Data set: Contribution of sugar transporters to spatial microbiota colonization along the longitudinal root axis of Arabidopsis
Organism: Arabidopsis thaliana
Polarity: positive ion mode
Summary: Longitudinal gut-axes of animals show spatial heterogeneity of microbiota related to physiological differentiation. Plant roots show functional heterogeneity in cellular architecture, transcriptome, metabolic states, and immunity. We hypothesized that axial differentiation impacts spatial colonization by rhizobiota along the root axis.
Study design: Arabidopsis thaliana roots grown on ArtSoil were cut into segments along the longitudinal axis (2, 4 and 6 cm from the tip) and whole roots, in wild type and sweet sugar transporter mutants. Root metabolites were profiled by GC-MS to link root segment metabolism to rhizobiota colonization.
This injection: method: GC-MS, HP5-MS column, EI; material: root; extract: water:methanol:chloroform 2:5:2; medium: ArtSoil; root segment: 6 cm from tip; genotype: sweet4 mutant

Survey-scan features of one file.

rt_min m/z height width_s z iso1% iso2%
21.20 85.1 7.0e3 3 - - -
21.20 159.0 7.0e3 2 1 18 -
21.20 98.1 6.2e3 3 - - -
21.20 132.0 5.6e3 3 - - -
21.20 143.0 5.6e3 2 - - -
21.20 169.1 5.3e3 3 - - -
21.20 112.1 5.3e3 3 - - -
21.20 70.1 5.1e3 2 - - -
21.20 231.1 5.0e3 2 - - -
21.20 246.1 5.0e3 2 - - -
21.20 229.1 4.9e3 2 - - -
21.20 139.1 4.9e3 3 - - -
21.20 81.1 4.6e3 3 - - -
21.20 109.1 4.4e3 3 - - -
21.20 172.1 4.3e3 2 - - -
21.20 113.1 4.2e3 3 - - -
21.20 84.0 4.0e3 3 - - -
21.20 173.0 3.7e3 3 - - -
21.20 497.4 3.4e3 3 1 36 18
21.20 82.1 3.4e3 3 - - -
21.20 171.0 3.1e3 2 - - -
21.20 266.2 3.0e3 3 - - -
21.20 170.0 2.8e3 2 - - -
21.20 130.0 2.5e3 5 - - -
21.20 125.1 2.3e3 3 - - -
21.20 146.0 2.2e3 3 - - -
21.20 138.0 2.2e3 2 - - -
21.20 116.0 2.2e3 3 - - -
21.20 257.0 2.1e3 5 - - -
21.20 110.1 2.1e3 3 - - -
21.20 243.1 1.9e3 4 - - -
21.20 228.1 3.6e3 2 - - -
21.20 325.2 3.2e3 3 1 34 -
21.20 210.1 1.9e3 3 - - -
21.20 356.2 1.9e3 3 - - -
21.20 91.0 3.6e3 3 - - -
21.20 123.0 2.9e3 3 - - -
21.20 137.1 2.2e3 3 - - -
21.21 156.1 4.4e3 3 - - -
21.21 157.0 3.7e3 3 - - -
